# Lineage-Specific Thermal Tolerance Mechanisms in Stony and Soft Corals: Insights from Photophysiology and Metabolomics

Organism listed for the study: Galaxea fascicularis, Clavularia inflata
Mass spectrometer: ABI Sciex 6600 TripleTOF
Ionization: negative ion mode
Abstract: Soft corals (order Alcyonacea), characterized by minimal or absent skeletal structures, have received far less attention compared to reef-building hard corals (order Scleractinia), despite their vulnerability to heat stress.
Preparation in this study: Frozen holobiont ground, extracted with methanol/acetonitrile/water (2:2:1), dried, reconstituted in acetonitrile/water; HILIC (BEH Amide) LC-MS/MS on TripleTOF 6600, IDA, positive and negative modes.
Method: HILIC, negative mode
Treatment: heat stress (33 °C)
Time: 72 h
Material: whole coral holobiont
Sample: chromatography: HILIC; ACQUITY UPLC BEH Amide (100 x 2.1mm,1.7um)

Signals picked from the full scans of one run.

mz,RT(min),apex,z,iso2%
785.388,3.40,6.5e3,1,12
264.034,3.40,3.3e3,1,-
78.035,3.40,2.7e3,-,-
280.012,3.40,2.3e3,-,-
725.370,3.41,3.8e3,1,-
912.597,3.42,1.4e4,1,16
501.021,3.42,3.6e3,-,-
972.617,3.42,2.6e3,1,23
168.032,3.42,2.4e3,-,-
485.044,3.42,1.8e3,-,-
691.345,3.42,1.4e3,-,-
351.286,3.43,6.5e3,-,-
204.026,3.43,3.7e3,-,-
715.395,3.43,3.5e3,-,-
108.020,3.43,3.1e3,-,-
699.354,3.43,2.6e3,1,-
411.305,3.43,2.4e3,-,-
346.034,3.43,2.3e3,-,-
755.329,3.44,4.9e3,1,-
815.355,3.44,1.8e3,-,-
651.353,3.45,7.2e3,-,-
739.398,3.45,3.5e3,1,16
672.405,3.45,3.3e3,1,-
759.370,3.45,2.9e3,1,29
243.043,3.46,4.9e3,-,-
173.012,3.46,4.5e3,-,-
385.240,3.46,1.9e3,-,-
650.342,3.47,1.6e3,-,-
745.358,3.47,1.4e3,-,-
737.388,3.48,2.1e4,1,-
677.368,3.48,1.3e4,1,23
304.047,3.48,7.0e3,1,-
653.370,3.49,2.5e4,1,7
689.346,3.49,4.0e3,1,-
740.367,3.49,2.5e3,1,-
768.339,3.49,2.5e3,-,-
266.149,3.49,1.8e3,-,-
241.117,3.49,1.4e3,-,-
671.323,3.50,1.7e4,1,-
731.344,3.50,1.6e4,1,-
514.320,3.50,9.8e3,1,-
345.033,3.50,8.8e3,-,-
707.342,3.50,8.0e3,-,-
716.365,3.50,7.0e3,1,-
647.322,3.50,6.7e3,1,-
191.055,3.50,6.3e3,-,-
303.023,3.50,4.9e3,-,-
302.026,3.50,4.8e3,-,-
516.999,3.50,3.0e3,-,-
459.011,3.50,2.3e3,-,-
757.339,3.50,1.7e3,-,-
736.337,3.51,1.7e4,1,11
301.025,3.51,1.3e4,-,-
709.317,3.51,1.1e4,1,35
344.036,3.51,9.0e3,-,-
360.014,3.51,9.0e3,-,-
711.373,3.52,1.0e4,1,-
485.258,3.52,3.4e3,-,-
502.022,3.52,1.7e3,-,-
443.031,3.52,1.5e3,-,-
766.376,3.53,1.8e3,-,-
484.305,3.53,1.6e3,-,-
652.364,3.54,8.6e3,-,-
709.356,3.54,6.6e3,1,-
394.159,3.54,6.2e3,1,-
196.027,3.54,3.8e3,-,-
649.338,3.55,5.1e3,-,-
317.002,3.56,1.0e4,-,-
220.995,3.56,5.9e3,-,-
625.336,3.56,2.7e3,-,-
280.048,3.57,1.7e4,1,5
708.347,3.57,2.8e3,-,-
578.379,3.57,1.9e3,-,-
301.091,3.58,1.8e3,-,-
790.521,3.58,1.7e3,-,-
261.027,3.60,6.9e3,1,-
603.314,3.62,3.3e3,1,-
182.048,3.62,2.6e3,-,-
858.497,3.62,1.4e3,1,-
344.998,3.63,1.5e3,-,-
157.035,3.64,4.7e3,-,-
187.009,3.64,3.3e3,1,-
202.988,3.64,2.2e3,-,-
312.073,3.65,5.2e3,1,-
337.903,3.65,1.5e3,-,-
415.252,3.65,1.4e3,-,-
129.019,3.66,7.8e3,-,-
136.076,3.66,7.4e3,1,-
174.016,3.66,3.7e3,-,-
119.017,3.66,2.0e3,-,-
413.335,3.66,1.9e3,-,-
150.042,3.66,1.9e3,-,-
357.212,3.66,1.8e3,-,-
343.035,3.68,2.3e4,-,-
371.227,3.68,2.8e3,1,-
300.191,3.68,2.4e3,-,-
732.386,3.68,1.4e3,1,-
152.038,3.69,1.9e4,-,-
218.005,3.69,1.5e4,-,-
361.011,3.69,7.6e3,-,-
219.004,3.69,5.6e3,-,-
332.979,3.69,3.9e3,1,-
324.064,3.69,3.8e3,-,-
527.316,3.69,3.0e3,-,-
431.245,3.69,2.3e3,-,-
301.088,3.69,1.7e3,-,-
474.989,3.70,1.4e3,1,-
374.990,3.71,1.5e4,-,-
729.309,3.71,2.0e3,-,-
280.048,3.74,1.9e4,1,6
643.282,3.74,5.2e3,1,-
645.298,3.74,4.9e3,1,-
156.982,3.74,1.6e3,-,-
687.317,3.75,7.2e3,1,-
283.027,3.75,4.0e3,-,-
792.496,3.75,2.7e3,-,-
318.004,3.75,2.1e3,-,-
375.992,3.75,1.9e3,-,-
385.243,3.75,1.4e3,-,-
705.328,3.76,1.3e4,1,-
703.313,3.76,3.8e3,1,-
234.043,3.76,2.9e3,-,-
715.251,3.76,1.6e3,2,-
599.315,3.77,5.1e3,1,-
768.320,3.77,2.2e3,-,-
205.086,3.78,3.1e3,-,-
654.285,3.78,3.0e3,-,-
552.324,3.78,1.6e3,1,-
670.261,3.78,1.5e3,1,-
624.344,3.79,2.0e3,-,-
550.310,3.79,1.7e3,-,-
442.264,3.79,1.4e3,-,-
570.278,3.80,2.9e3,1,-
264.969,3.80,2.7e3,-,-
368.084,3.81,2.9e3,1,-
1109.636,3.81,2.2e3,1,-
274.041,3.81,2.0e3,-,-
546.279,3.81,1.6e3,1,-
595.283,3.81,1.5e3,-,-
562.173,3.81,1.4e3,-,-
621.270,3.82,1.2e4,1,17
1111.653,3.82,1.0e4,1,29
166.053,3.82,1.0e4,1,-
1051.635,3.82,9.4e3,1,21
387.222,3.82,7.0e3,1,-
141.016,3.82,6.0e3,1,-
228.064,3.82,5.7e3,-,-
106.981,3.82,3.9e3,-,-
229.050,3.82,2.3e3,-,-
338.074,3.82,2.3e3,1,20
79.957,3.82,1.7e3,-,-
1049.613,3.82,1.5e3,-,-
619.307,3.83,1.6e4,1,-
601.351,3.83,9.3e3,1,-
136.991,3.83,4.6e3,-,-
259.059,3.83,4.0e3,-,-
627.349,3.83,2.5e3,-,-
304.050,3.83,2.2e3,-,-
527.313,3.83,2.1e3,-,-
197.016,3.83,1.5e3,-,-
294.979,3.83,1.4e3,-,-
522.278,3.84,9.2e3,1,-
606.285,3.84,2.3e3,1,-
729.307,3.84,1.9e3,-,-
643.284,3.86,1.3e4,1,-
1085.637,3.86,1.0e4,1,18
1025.616,3.86,7.7e3,1,16
645.296,3.86,7.1e3,1,-
1083.618,3.86,3.2e3,1,-
1023.602,3.86,2.5e3,1,-
555.346,3.87,8.3e3,1,-
628.360,3.87,5.2e3,1,-
679.304,3.87,4.7e3,1,-
510.315,3.87,4.2e3,1,-
318.995,3.88,3.0e3,-,-
502.265,3.88,2.9e3,1,-
689.333,3.89,3.6e3,1,-
508.300,3.89,3.4e3,1,-
681.311,3.89,2.9e3,-,-
249.757,3.89,1.7e3,-,-
346.034,3.89,1.5e3,-,-
231.133,3.90,1.9e3,-,-
597.297,3.91,5.1e3,1,-
548.294,3.92,7.1e3,1,-
586.272,3.92,3.0e3,1,-
828.475,3.94,1.1e4,1,8
595.281,3.94,1.7e3,-,-
989.668,3.94,1.5e3,1,-
167.013,3.95,1.5e3,-,-
219.174,3.96,3.1e3,-,-
571.285,3.96,2.9e3,-,-
711.434,3.97,7.4e3,1,8
679.304,3.98,6.6e3,1,-
401.238,3.99,9.3e3,1,-
588.287,3.99,3.5e3,1,-
661.294,3.99,1.8e3,-,-
506.257,3.99,1.5e3,-,-
274.992,4.00,2.8e3,-,-
703.310,4.00,1.4e3,1,-
712.326,4.01,1.1e4,1,7
333.047,4.01,3.0e3,-,-
259.012,4.02,8.6e3,1,-
268.996,4.02,4.9e3,-,-
705.328,4.02,4.7e3,1,-
472.274,4.03,2.1e3,-,-
421.205,4.03,2.1e3,1,-
488.267,4.03,1.6e3,-,-
699.187,4.04,1.6e3,1,-
99.926,4.04,1.4e3,-,-
194.905,4.05,5.4e3,-,-
337.903,4.05,4.0e3,-,-
76.970,4.05,3.8e3,-,-
560.868,4.05,2.2e3,-,-
60.993,4.05,1.6e3,-,-
346.870,4.05,1.6e3,-,-
116.929,4.06,6.7e3,-,-
604.285,4.06,4.5e3,1,7
339.902,4.06,2.0e3,-,-
663.306,4.07,1.6e3,1,-
202.052,4.07,1.4e3,-,-
428.247,4.08,1.9e3,1,-
220.082,4.08,1.6e3,-,-
283.076,4.09,9.0e3,1,-
256.058,4.09,4.8e3,1,26
201.123,4.12,1.6e3,1,-
719.273,4.12,1.5e3,-,-
236.991,4.19,9.8e3,1,-
796.428,4.19,2.9e3,1,19
221.092,4.19,1.6e3,-,-
501.022,4.21,3.4e3,-,-
317.002,4.22,1.0e4,-,-
332.979,4.22,4.4e3,-,-
284.171,4.22,4.2e3,1,-
318.993,4.22,3.5e3,-,-
274.992,4.22,2.9e3,-,-
306.081,4.22,2.4e3,-,-
238.989,4.22,2.1e3,-,-
299.004,4.23,2.3e3,-,-
361.011,4.25,7.5e3,-,-
516.999,4.25,3.0e3,-,-
322.059,4.25,1.9e3,-,-
138.019,4.26,3.6e3,-,-
462.229,4.26,2.5e3,1,-
318.004,4.26,2.4e3,-,-
459.011,4.26,2.2e3,-,-
441.012,4.26,1.7e3,-,-
485.044,4.28,1.4e3,-,-
318.996,4.29,3.1e3,-,-
374.989,4.30,1.8e4,1,-
301.025,4.30,1.2e4,1,35
430.084,4.30,5.2e3,1,18
246.064,4.30,4.0e3,1,-
212.084,4.30,3.8e3,-,-
446.061,4.30,2.8e3,1,-
259.013,4.30,2.7e3,-,-
388.073,4.30,2.1e3,-,-
414.107,4.30,2.0e3,1,38
372.096,4.30,1.6e3,-,-
308.066,4.30,1.6e3,1,-
474.989,4.30,1.4e3,-,-
343.035,4.32,2.4e4,1,39
272.097,4.32,2.0e4,1,19
288.075,4.32,1.6e4,1,-
174.992,4.32,1.5e4,1,-
283.027,4.32,4.4e3,1,-
256.058,4.32,3.6e3,-,-
503.020,4.32,1.5e3,-,-
218.102,4.33,2.4e4,1,-
442.263,4.33,9.6e3,1,-
444.243,4.34,1.1e4,1,-
179.055,4.34,6.7e3,-,-
147.045,4.34,5.5e3,1,-
310.148,4.34,3.8e3,-,-
304.094,4.34,3.2e3,-,-
547.249,4.34,2.1e3,-,-
576.346,4.34,1.9e3,1,-
557.322,4.34,1.6e3,-,-
283.162,4.35,4.0e3,1,-
227.139,4.35,3.6e3,-,-
281.148,4.35,2.3e3,-,-
129.681,4.35,1.9e3,-,-
247.165,4.36,1.8e4,1,-
490.229,4.36,5.2e3,1,-
995.636,4.37,2.4e4,1,46
880.544,4.37,2.3e4,1,-
1112.713,4.37,1.5e4,1,47
763.465,4.37,1.5e4,1,9
529.303,4.37,1.0e4,1,-
410.246,4.37,9.8e3,-,-
646.384,4.37,9.4e3,1,-
178.071,4.37,9.0e3,-,-
318.103,4.37,6.6e3,-,-
903.494,4.37,5.0e3,1,27
295.149,4.37,4.9e3,-,-
552.257,4.37,4.0e3,1,-
802.389,4.37,3.8e3,1,-
669.336,4.37,3.7e3,-,-
919.469,4.37,3.5e3,1,-
685.314,4.37,2.9e3,1,-
568.234,4.37,2.6e3,-,-
334.080,4.37,2.5e3,-,-
1137.650,4.37,2.4e3,1,-
1020.566,4.37,2.2e3,-,-
1036.548,4.37,2.0e3,-,-
1153.630,4.37,1.7e3,1,-
1038.531,4.37,1.5e3,-,-
843.482,4.37,1.4e3,-,-
102.056,4.38,6.0e3,-,-
518.258,4.38,4.8e3,-,-
786.414,4.38,3.6e3,1,27
116.071,4.38,3.2e3,-,-
513.299,4.39,1.1e4,1,-
598.350,4.40,5.5e3,1,-
435.180,4.40,1.6e3,-,-
921.453,4.40,1.5e3,-,-
119.034,4.41,2.0e3,-,-
428.247,4.42,1.9e4,1,6
351.175,4.42,1.4e4,1,-
715.393,4.42,8.4e3,1,-
476.214,4.42,5.5e3,1,-
220.081,4.42,5.2e3,-,-
458.257,4.42,4.9e3,1,-
474.252,4.42,4.2e3,1,-
60.017,4.42,3.2e3,-,-
314.170,4.42,3.1e3,-,-
288.154,4.42,2.7e3,-,-
328.185,4.42,2.1e3,-,-
383.226,4.42,1.6e3,-,-
414.233,4.43,4.4e3,1,-
399.221,4.43,3.6e3,-,-
623.299,4.43,2.2e3,-,-
387.222,4.43,2.2e3,-,-
506.224,4.43,1.6e3,-,-
231.098,4.44,1.1e4,1,4
305.016,4.44,6.4e3,1,-
515.277,4.44,6.1e3,1,-
385.159,4.44,3.7e3,1,-
514.247,4.44,3.5e3,-,-
187.071,4.44,3.4e3,-,-
389.182,4.44,2.3e3,-,-
298.175,4.44,2.2e3,-,-
403.215,4.44,2.0e3,-,-
467.259,4.44,1.9e3,-,-
617.270,4.44,1.8e3,1,-
499.282,4.44,1.8e3,1,-
400.219,4.44,1.7e3,-,-
318.165,4.44,1.5e3,-,-
515.156,4.44,1.5e3,-,-
161.045,4.45,1.1e4,1,-
220.995,4.45,6.9e3,-,-
561.265,4.45,3.5e3,1,-
146.045,4.45,3.1e3,-,-
226.082,4.45,3.0e3,-,-
626.345,4.45,2.8e3,1,15
378.996,4.45,2.4e3,1,-
373.206,4.45,2.4e3,-,-
394.979,4.45,2.0e3,-,-
289.078,4.45,1.9e3,-,-
363.006,4.45,1.7e3,-,-
485.269,4.45,1.6e3,-,-
362.011,4.45,1.6e3,-,-
246.044,4.45,1.6e3,-,-
168.065,4.45,1.5e3,-,-
455.135,4.45,1.5e3,-,-
157.035,4.46,5.3e3,-,-
462.199,4.46,5.0e3,-,-
222.097,4.46,2.9e3,-,-
678.387,4.46,1.4e3,-,-
374.990,4.47,2.4e4,1,-
344.036,4.47,1.2e4,-,-
236.991,4.47,1.0e4,-,-
159.014,4.47,9.5e3,1,-
303.023,4.47,5.8e3,1,-
302.026,4.47,5.6e3,-,-
256.057,4.47,4.8e3,-,-
430.084,4.47,4.5e3,-,-
501.021,4.47,4.5e3,-,-
318.996,4.47,3.7e3,-,-
283.076,4.47,3.6e3,-,-
246.064,4.47,2.5e3,-,-
156.982,4.47,2.1e3,-,-
212.082,4.47,2.0e3,1,-
503.022,4.47,2.0e3,-,-
573.313,4.47,2.0e3,-,-
334.961,4.47,1.6e3,-,-
314.144,4.47,1.4e3,-,-
301.025,4.48,1.6e4,-,-
317.002,4.48,1.3e4,-,-
345.034,4.48,1.1e4,1,9
516.999,4.48,5.0e3,1,18
459.011,4.48,2.8e3,1,53
299.004,4.48,2.8e3,-,-
446.061,4.48,2.5e3,-,-
485.044,4.48,2.2e3,1,45
315.037,4.48,2.0e3,-,-
244.129,4.48,1.7e3,-,-
200.392,4.48,1.6e3,-,-
414.107,4.49,1.7e3,-,-
503.018,4.49,1.5e3,1,-
173.012,4.50,5.4e3,-,-
